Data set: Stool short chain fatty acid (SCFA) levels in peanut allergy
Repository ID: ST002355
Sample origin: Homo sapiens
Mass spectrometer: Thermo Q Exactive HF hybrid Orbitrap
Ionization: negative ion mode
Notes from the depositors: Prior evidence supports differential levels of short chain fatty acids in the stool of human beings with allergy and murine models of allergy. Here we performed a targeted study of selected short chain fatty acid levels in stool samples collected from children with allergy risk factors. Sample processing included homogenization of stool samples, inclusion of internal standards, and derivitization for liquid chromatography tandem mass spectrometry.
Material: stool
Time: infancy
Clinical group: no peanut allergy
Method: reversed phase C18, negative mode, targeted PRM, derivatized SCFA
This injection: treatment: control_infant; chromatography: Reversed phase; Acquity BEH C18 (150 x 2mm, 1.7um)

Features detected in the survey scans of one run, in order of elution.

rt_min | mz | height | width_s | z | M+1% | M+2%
4.76 | 251.0147 | 5.5e3 | 3 | - | - | -
4.76 | 287.0553 | 5.3e3 | 1 | - | - | -
4.77 | 174.9975 | 1.3e4 | 4 | - | - | -
4.77 | 162.9816 | 7.8e3 | 5 | - | - | -
4.77 | 251.1481 | 7.3e3 | 4 | - | - | -
4.77 | 189.8883 | 6.5e3 | 7 | - | - | -
4.77 | 154.0136 | 5.7e3 | 4 | - | - | -
4.77 | 281.8547 | 5.6e3 | 2 | - | - | -
4.77 | 235.9921 | 1.1e4 | 3 | - | - | -
4.77 | 286.9122 | 6.7e3 | 5 | - | - | -
4.77 | 325.9064 | 5.6e3 | 3 | - | - | -
4.77 | 184.9180 | 5.5e3 | 2 | - | - | -
4.77 | 353.8567 | 5.3e3 | 3 | - | - | -
4.78 | 160.9135 | 1.0e4 | 11 | - | - | -
4.78 | 417.9252 | 7.5e3 | 19 | - | - | -
4.78 | 276.9222 | 7.1e3 | 4 | - | - | -
4.78 | 354.9575 | 6.7e3 | 5 | - | - | -
4.78 | 311.8520 | 6.4e3 | 4 | - | - | -
4.78 | 369.9219 | 6.0e3 | 3 | - | - | -
4.79 | 235.8610 | 1.5e4 | 9 | - | - | -
4.79 | 266.9100 | 6.7e3 | 3 | - | - | -
4.79 | 182.9879 | 8.2e3 | 4 | - | - | -
4.79 | 207.8773 | 7.9e3 | 19 | - | - | -
4.79 | 289.8903 | 7.4e3 | 5 | - | - | -
4.79 | 391.8881 | 5.8e3 | 2 | - | - | -
4.79 | 284.8862 | 5.7e3 | 4 | - | - | -
4.80 | 267.9238 | 7.3e3 | 3 | - | - | -
4.80 | 214.9700 | 6.5e3 | 6 | - | - | -
4.80 | 208.9732 | 5.9e3 | 2 | - | - | -
4.80 | 174.9140 | 1.6e4 | 6 | - | - | -
4.80 | 168.9477 | 8.5e3 | 5 | - | - | -
4.80 | 216.8888 | 7.2e3 | 3 | - | - | -
4.80 | 220.9235 | 6.9e3 | 27 | - | - | -
4.80 | 269.9062 | 6.1e3 | 3 | - | - | -
4.80 | 282.8799 | 6.0e3 | 4 | - | - | -
4.80 | 366.8878 | 5.8e3 | 2 | - | - | -
4.81 | 198.8848 | 9.2e3 | 4 | - | - | -
4.81 | 236.7586 | 8.6e3 | 44 | - | - | -
4.81 | 171.9403 | 7.2e3 | 38 | - | - | -
4.81 | 269.0490 | 5.8e3 | 5 | - | - | -
4.81 | 295.9053 | 8.5e3 | 26 | - | - | -
4.81 | 400.9095 | 8.3e3 | 8 | - | - | -
4.81 | 292.8704 | 7.4e3 | 35 | - | - | -
4.81 | 356.9241 | 7.1e3 | 2 | - | - | -
4.81 | 222.9833 | 6.8e3 | 5 | - | - | -
4.81 | 384.8846 | 5.6e3 | 3 | - | - | -
4.82 | 323.9093 | 8.1e3 | 12 | - | - | -
4.82 | 226.9003 | 7.5e3 | 6 | - | - | -
4.82 | 207.9840 | 7.4e3 | 12 | - | - | -
4.82 | 203.0920 | 6.5e3 | 3 | - | - | -
4.82 | 159.8859 | 6.2e3 | 2 | - | - | -
4.82 | 155.0704 | 5.7e3 | 3 | - | - | -
4.82 | 235.9622 | 6.4e3 | 6 | - | - | -
4.82 | 174.9963 | 1.6e4 | 5 | - | - | -
4.82 | 224.0673 | 1.1e4 | 5 | - | - | -
4.82 | 326.0994 | 9.8e3 | 3 | - | - | -
4.82 | 242.8872 | 9.1e3 | 6 | - | - | -
4.82 | 169.0862 | 8.6e3 | 9 | - | - | -
4.82 | 179.0342 | 8.0e3 | 4 | - | - | -
4.82 | 251.1481 | 6.5e3 | 2 | - | - | -
4.83 | 398.8867 | 6.2e3 | 5 | - | - | -
4.83 | 393.8497 | 6.0e3 | 5 | - | - | -
4.83 | 373.9054 | 5.7e3 | 2 | - | - | -
4.83 | 214.8918 | 7.2e3 | 3 | - | - | -
4.83 | 152.0343 | 5.7e3 | 5 | - | - | -
4.84 | 182.9209 | 1.3e4 | 10 | - | - | -
4.84 | 231.8711 | 6.6e3 | 2 | - | - | -
4.84 | 391.8881 | 6.5e3 | 2 | - | - | -
4.84 | 191.9311 | 1.0e4 | 30 | - | - | -
4.84 | 284.8862 | 6.6e3 | 14 | - | - | -
4.84 | 244.8974 | 5.9e3 | 1 | - | - | -
4.84 | 236.9362 | 5.3e3 | 2 | - | - | -
4.85 | 180.8126 | 6.7e3 | 5 | - | - | -
4.85 | 171.8312 | 1.2e4 | 6 | - | - | -
4.85 | 277.9065 | 5.4e3 | 3 | - | - | -
4.86 | 411.8549 | 8.6e3 | 23 | - | - | -
4.86 | 231.0872 | 6.5e3 | 2 | - | - | -
4.86 | 311.8519 | 5.5e3 | 2 | - | - | -
4.86 | 180.9293 | 9.9e3 | 5 | - | - | -
4.86 | 224.8826 | 8.5e3 | 67 | - | - | -
4.86 | 389.8917 | 7.2e3 | 7 | - | - | -
4.86 | 354.9575 | 5.8e3 | 4 | - | - | -
4.86 | 155.0704 | 5.5e3 | 3 | - | - | -
4.86 | 238.8707 | 5.3e3 | 2 | - | - | -
4.87 | 168.9476 | 6.8e3 | 2 | - | - | -
4.87 | 244.9853 | 7.0e3 | 2 | - | - | -
4.87 | 384.8846 | 6.0e3 | 2 | - | - | -
4.87 | 212.9287 | 5.5e3 | 2 | - | - | -
4.87 | 171.8309 | 1.1e4 | 4 | - | - | -
4.87 | 182.9208 | 1.0e4 | 2 | - | - | -
4.87 | 306.8588 | 5.9e3 | 4 | - | - | -
4.87 | 319.8885 | 5.6e3 | 2 | - | - | -
4.88 | 160.9140 | 9.7e3 | 14 | - | - | -
4.88 | 162.9116 | 7.1e3 | 11 | - | - | -
4.88 | 256.9206 | 7.0e3 | 8 | - | - | -
4.88 | 268.9207 | 6.8e3 | 8 | - | - | -
4.88 | 180.0407 | 6.8e3 | 9 | - | - | -
4.88 | 210.9366 | 6.6e3 | 9 | - | - | -
4.88 | 325.9065 | 6.1e3 | 4 | - | - | -
4.88 | 208.9732 | 5.7e3 | 3 | - | - | -
4.88 | 174.9140 | 1.5e4 | 5 | - | - | -
4.88 | 235.8612 | 1.3e4 | 5 | - | - | -
4.88 | 187.0605 | 6.9e3 | 9 | - | - | -
4.88 | 162.9816 | 6.7e3 | 3 | - | - | -
4.88 | 213.8872 | 6.5e3 | 7 | - | - | -
4.89 | 384.8939 | 7.1e3 | 10 | - | - | -
4.89 | 192.8898 | 6.8e3 | 7 | - | - | -
4.89 | 283.9293 | 5.8e3 | 3 | - | - | -
4.89 | 438.8740 | 5.8e3 | 3 | - | - | -
4.89 | 366.8878 | 5.4e3 | 4 | - | - | -
4.89 | 355.8935 | 6.5e3 | 10 | - | - | -
4.89 | 186.8873 | 5.8e3 | 10 | - | - | -
4.89 | 175.0604 | 5.3e3 | 3 | - | - | -
4.90 | 198.8848 | 8.3e3 | 3 | - | - | -
4.90 | 200.9189 | 8.1e3 | 18 | - | - | -
4.90 | 333.0182 | 6.1e3 | 6 | - | - | -
4.90 | 165.9298 | 6.0e3 | 2 | - | - | -
4.90 | 226.8995 | 6.0e3 | 5 | - | - | -
4.90 | 221.8421 | 5.7e3 | 3 | - | - | -
4.90 | 159.8591 | 5.4e3 | 3 | - | - | -
4.90 | 195.9065 | 5.4e3 | 2 | - | - | -
4.90 | 202.9178 | 5.4e3 | 3 | - | - | -
4.90 | 242.8872 | 7.9e3 | 21 | - | - | -
4.90 | 218.9340 | 7.4e3 | 23 | - | - | -
4.90 | 168.9194 | 7.0e3 | 15 | - | - | -
4.90 | 222.9107 | 5.7e3 | 2 | - | - | -
4.91 | 234.9338 | 5.7e3 | 7 | - | - | -
4.91 | 158.0143 | 5.6e3 | 7 | - | - | -
4.91 | 214.8919 | 5.6e3 | 2 | - | - | -
4.91 | 286.9122 | 6.9e3 | 9 | - | - | -
4.91 | 171.8311 | 1.2e4 | 4 | - | - | -
4.91 | 168.9477 | 7.7e3 | 2 | - | - | -
4.91 | 254.9056 | 7.6e3 | 10 | - | - | -
4.91 | 179.9804 | 7.4e3 | 19 | - | - | -
4.92 | 153.9323 | 6.6e3 | 4 | - | - | -
4.92 | 376.9038 | 5.9e3 | 2 | - | - | -
4.93 | 250.9155 | 7.6e3 | 4 | - | - | -
4.93 | 398.8867 | 5.8e3 | 3 | - | - | -
4.93 | 162.9816 | 6.4e3 | 6 | - | - | -
4.93 | 391.8882 | 6.1e3 | 4 | - | - | -
4.93 | 231.8710 | 6.1e3 | 4 | - | - | -
4.93 | 189.0162 | 5.5e3 | 4 | - | - | -
4.93 | 332.9322 | 5.4e3 | 2 | - | - | -
4.94 | 177.8440 | 5.1e3 | 1 | - | - | -
4.94 | 182.9209 | 1.3e4 | 5 | - | - | -
4.94 | 229.9369 | 7.3e3 | 14 | - | - | -
4.94 | 390.9015 | 6.0e3 | 8 | - | - | -
4.95 | 201.0762 | 8.4e3 | 70 | - | - | -
4.95 | 201.9055 | 7.5e3 | 7 | - | - | -
4.95 | 168.9472 | 7.5e3 | 4 | - | - | -
4.95 | 238.8707 | 6.0e3 | 3 | - | - | -
4.95 | 236.9361 | 5.5e3 | 3 | - | - | -
4.95 | 355.8554 | 7.8e3 | 17 | - | - | -
4.95 | 341.9056 | 6.5e3 | 8 | - | - | -
4.95 | 189.8883 | 5.8e3 | 6 | - | - | -
4.96 | 445.1842 | 1.6e4 | 4 | - | - | -
4.96 | 190.0139 | 1.1e4 | 8 | - | - | -
4.96 | 180.9293 | 1.0e4 | 10 | - | - | -
4.96 | 316.8746 | 9.9e3 | 82 | - | - | -
4.96 | 246.9233 | 7.6e3 | 4 | - | - | -
4.96 | 423.8431 | 6.0e3 | 4 | - | - | -
4.96 | 272.8803 | 5.9e3 | 6 | - | - | -
4.96 | 227.0533 | 5.7e3 | 8 | - | - | -
4.96 | 152.0343 | 5.4e3 | 3 | - | - | -
4.96 | 462.8793 | 5.3e3 | 2 | - | - | -
4.96 | 166.9070 | 8.8e3 | 15 | - | - | -
4.96 | 216.8888 | 7.6e3 | 19 | - | - | -
4.96 | 222.9107 | 5.3e3 | 2 | - | - | -
4.97 | 164.8352 | 6.8e3 | 6 | - | - | -
4.97 | 289.8903 | 6.4e3 | 8 | - | - | -
4.97 | 327.0012 | 5.8e3 | 11 | - | - | -
4.97 | 231.0872 | 5.8e3 | 6 | - | - | -
4.97 | 203.0556 | 1.4e4 | 4 | - | - | -
4.97 | 268.9207 | 8.3e3 | 18 | - | - | -
4.97 | 175.0603 | 6.4e3 | 1 | - | - | -
4.97 | 176.8998 | 6.2e3 | 5 | - | - | -
4.97 | 325.9065 | 6.2e3 | 9 | - | - | -
4.97 | 198.0459 | 5.7e3 | 9 | - | - | -
4.98 | 235.8613 | 1.3e4 | 9 | - | - | -
4.98 | 244.9852 | 7.4e3 | 42 | - | - | -
4.98 | 354.9574 | 5.4e3 | 3 | - | - | -
4.98 | 198.8942 | 5.2e3 | 2 | - | - | -
4.98 | 271.0436 | 8.7e3 | 3 | - | - | -
4.98 | 284.9247 | 7.1e3 | 13 | - | - | -
4.98 | 245.1029 | 6.3e3 | 9 | - | - | -
4.99 | 171.8311 | 1.1e4 | 3 | - | - | -
4.99 | 161.8931 | 7.9e3 | 28 | - | - | -
4.99 | 153.9323 | 6.6e3 | 6 | - | - | -
4.99 | 392.8465 | 5.5e3 | 5 | - | - | -
4.99 | 396.1049 | 1.6e4 | 4 | - | - | -
4.99 | 182.9208 | 1.2e4 | 3 | - | - | -
4.99 | 252.8836 | 5.6e3 | 10 | - | - | -
4.99 | 288.9005 | 5.6e3 | 4 | - | - | -
4.99 | 239.0671 | 5.5e3 | 5 | - | - | -
4.99 | 373.9053 | 5.3e3 | 3 | - | - | -
5.00 | 168.9478 | 7.5e3 | 2 | - | - | -
5.00 | 251.1481 | 6.8e3 | 6 | - | - | -
5.00 | 155.0704 | 6.4e3 | 11 | - | - | -
5.00 | 226.8999 | 6.9e3 | 7 | - | - | -
5.01 | 222.9833 | 8.0e3 | 9 | - | - | -
